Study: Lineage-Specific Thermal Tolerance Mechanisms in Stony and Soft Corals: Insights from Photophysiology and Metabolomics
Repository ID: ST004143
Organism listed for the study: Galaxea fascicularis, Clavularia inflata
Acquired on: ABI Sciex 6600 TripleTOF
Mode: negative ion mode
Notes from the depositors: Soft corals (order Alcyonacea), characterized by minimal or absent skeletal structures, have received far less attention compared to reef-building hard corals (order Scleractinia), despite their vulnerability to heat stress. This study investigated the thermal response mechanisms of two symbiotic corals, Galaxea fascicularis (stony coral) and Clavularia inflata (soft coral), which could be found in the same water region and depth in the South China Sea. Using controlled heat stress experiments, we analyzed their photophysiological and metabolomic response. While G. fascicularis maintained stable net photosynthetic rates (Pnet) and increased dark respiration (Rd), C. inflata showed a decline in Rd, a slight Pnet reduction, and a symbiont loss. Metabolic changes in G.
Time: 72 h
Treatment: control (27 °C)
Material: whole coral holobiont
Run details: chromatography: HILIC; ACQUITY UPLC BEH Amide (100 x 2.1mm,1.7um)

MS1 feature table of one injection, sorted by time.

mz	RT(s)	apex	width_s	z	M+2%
191.046	267	4.0e6	3	-	-
182.049	267	3.7e6	3	-	-
240.088	267	3.2e6	3	-	-
176.981	267	3.2e6	3	-	-
224.057	267	3.1e6	3	-	-
192.959	267	3.1e6	3	-	-
164.836	267	3.1e6	3	-	-
120.009	267	3.0e6	3	-	-
192.030	267	3.0e6	3	-	-
337.104	267	3.0e6	3	-	-
290.115	267	2.9e6	3	-	-
193.816	267	2.9e6	3	-	-
237.088	267	2.8e6	3	-	-
151.999	267	2.6e6	3	-	-
166.051	267	2.4e6	3	-	-
390.131	267	2.4e6	3	-	-
252.052	267	2.4e6	5	-	-
242.067	267	2.2e6	3	-	-
177.067	267	2.2e6	3	-	-
183.031	267	2.2e6	3	-	-
155.911	267	2.2e6	5	-	-
213.077	267	2.2e6	3	-	-
156.067	267	2.1e6	3	-	-
177.031	267	2.0e6	3	-	-
238.072	267	2.0e6	3	-	-
194.046	267	1.9e6	3	-	-
165.067	267	1.9e6	3	-	-
538.204	267	1.7e6	4	-	-
178.978	267	1.7e6	3	-	-
298.093	267	1.6e6	4	-	-
552.219	267	1.6e6	5	-	-
223.073	267	1.6e6	3	-	-
257.819	267	1.5e6	5	-	-
178.015	267	1.5e6	3	-	-
198.041	267	1.5e6	3	-	-
265.148	267	1.3e6	3	-	-
170.011	267	1.1e6	3	-	-
163.051	267	1.1e6	3	-	-
234.077	267	1.1e6	3	-	-
255.822	267	1.0e6	5	-	-
334.970	267	1.0e6	3	-	-
222.078	267	9.8e5	3	-	-
385.125	267	9.4e5	4	-	-
165.030	267	9.1e5	5	-	-
221.057	267	8.5e5	3	-	-
233.057	267	8.5e5	3	-	-
199.062	267	8.5e5	8	-	-
210.041	267	8.0e5	7	-	-
318.993	267	8.0e5	6	-	-
184.026	267	8.0e5	3	-	-
194.956	267	7.6e5	3	-	-
188.021	267	7.5e5	11	-	-
150.991	267	7.5e5	3	-	-
122.996	267	7.2e5	3	-	-
154.051	267	7.1e5	5	-	-
87.020	268	4.7e6	3	-	-
218.103	268	1.1e6	6	-	-
99.020	270	1.2e7	5	-	-
91.030	270	9.9e6	6	-	-
98.025	270	4.7e6	7	-	-
87.020	270	4.6e6	5	-	-
130.087	270	1.6e6	18	-	-
441.018	270	1.2e6	30	-	-
185.010	271	2.7e6	82	-	-
89.024	271	1.1e6	24	-	-
184.073	271	1.0e6	7	-	-
157.062	271	9.1e5	4	-	-
221.033	271	6.4e5	3	-	-
175.025	271	2.6e6	5	-	-
223.028	271	1.9e6	3	-	-
169.062	271	1.8e6	4	-	-
142.051	271	1.5e6	15	-	-
191.020	271	1.1e6	47	-	-
202.108	271	7.1e5	3	-	-
116.035	271	6.3e5	6	-	-
119.017	271	6.1e5	3	-	-
160.052	272	6.2e5	135	-	-
682.977	272	6.1e5	26	1	-
517.004	273	1.5e6	25	1	22
181.048	273	4.0e6	3	-	-
260.024	273	3.4e6	6	1	-
138.042	273	2.2e6	3	-	-
157.036	273	9.6e5	29	-	-
485.049	273	7.8e5	22	-	-
503.025	273	7.1e5	26	-	-
99.020	274	1.1e7	4	-	-
139.026	274	5.3e6	6	-	-
486.250	274	2.5e6	5	-	-
96.020	274	1.5e6	9	-	-
282.006	274	1.4e6	5	-	-
189.980	274	7.8e5	30	-	-
217.017	274	6.1e5	29	-	-
290.034	275	1.6e6	5	-	-
144.067	275	9.3e5	5	-	-
686.959	275	7.8e5	3	2	-
312.016	275	7.1e5	5	-	-
379.004	275	6.6e5	20	1	-
91.030	275	9.4e6	5	-	-
343.037	275	7.2e6	26	1	27
141.017	275	5.9e6	99	-	-
501.027	275	2.2e6	27	1	-
326.022	275	1.5e6	30	1	27
359.015	276	1.2e7	28	1	14
202.026	276	1.1e7	30	1	-
374.992	276	5.4e6	25	1	-
112.015	276	3.5e6	18	-	-
186.008	276	3.2e6	67	-	-
220.996	276	2.1e6	28	-	-
199.988	276	1.3e6	103	-	-
253.060	277	5.0e6	3	-	-
226.049	277	3.4e6	3	-	-
222.135	277	1.1e6	6	-	-
166.995	277	1.0e6	27	-	-
188.005	277	9.8e5	27	-	-
175.062	277	8.3e5	5	-	-
159.015	277	6.9e5	30	-	-
82.030	278	3.3e6	13	-	-
256.059	278	2.6e6	5	-	-
258.056	278	8.9e5	5	-	-
203.983	278	8.1e5	26	-	-
283.078	278	6.3e5	4	-	-
218.006	279	5.3e6	30	1	-
174.993	279	3.0e6	51	-	-
283.029	279	1.4e6	49	-	-
283.130	279	1.2e6	4	-	-
87.020	279	4.2e6	12	-	-
299.006	279	1.1e6	32	-	-
82.030	280	3.3e6	8	-	-
109.041	280	2.4e6	28	-	-
218.103	280	1.2e6	4	-	-
204.026	280	8.7e5	29	-	-
120.057	281	1.9e6	112	-	-
99.020	283	1.1e7	7	-	-
106.041	283	8.2e6	89	-	-
205.000	283	2.3e6	17	1	-
315.039	284	1.2e6	5	-	-
116.929	285	4.4e6	7	-	-
140.010	285	6.7e5	10	-	-
227.006	286	1.8e6	7	-	-
93.046	286	6.7e5	5	-	-
194.906	287	2.5e6	7	-	-
185.022	288	3.2e6	3	-	-
124.007	289	9.0e6	2	-	-
82.041	289	4.9e6	4	-	-
210.026	289	1.0e6	3	-	-
286.024	289	8.4e5	3	-	-
87.020	289	4.9e6	6	-	-
152.996	289	7.5e5	5	-	-
146.046	290	2.8e6	3	-	-
162.041	290	1.8e6	3	-	-
79.957	290	1.7e6	5	-	-
201.802	290	9.5e5	3	-	-
458.083	290	9.0e5	3	-	-
152.047	290	6.9e5	18	-	-
442.105	290	6.1e5	5	-	-
144.067	291	1.1e7	5	1	-
225.026	291	6.9e5	3	-	-
283.097	291	6.7e5	3	-	-
155.046	291	6.5e5	7	-	-
382.097	291	6.5e5	3	-	-
158.046	291	5.4e6	4	1	-
206.049	291	3.2e6	3	1	-
229.003	291	1.8e6	9	-	-
169.062	291	1.8e6	14	-	-
173.057	291	1.4e6	7	-	-
312.094	291	1.2e6	7	1	-
220.083	291	1.2e6	16	-	-
241.003	291	6.6e5	8	-	-
213.025	292	3.0e6	10	-	-
351.215	292	7.8e5	6	-	-
498.231	292	7.5e5	5	-	-
225.045	292	7.1e5	9	-	-
300.094	293	7.6e6	9	1	-
129.019	293	6.8e6	10	1	-
260.077	293	1.1e6	14	-	-
192.033	293	8.2e5	4	-	-
158.082	293	1.1e7	4	1	-
204.088	293	4.6e6	4	-	-
71.014	293	3.6e6	5	-	-
75.009	293	3.2e6	46	-	-
377.193	293	2.0e6	3	1	-
194.059	293	2.0e6	3	-	-
219.101	293	1.3e6	4	-	-
230.103	293	1.2e6	4	-	-
205.083	293	1.1e6	4	-	-
228.072	293	9.5e5	9	-	-
173.036	293	9.2e5	17	-	-
114.092	293	9.0e5	4	-	-
328.071	293	7.5e5	6	-	-
231.099	294	5.6e6	4	1	-
98.025	294	3.6e6	93	-	-
210.054	294	7.6e5	7	-	-
193.035	295	4.2e6	13	1	-
230.078	295	3.9e6	3	-	-
85.029	295	2.7e6	13	-	-
147.030	295	2.1e6	10	-	-
85.006	295	1.4e6	6	-	-
657.321	295	1.3e6	5	1	25
212.068	295	1.3e6	4	-	-
302.091	295	1.1e6	9	-	-
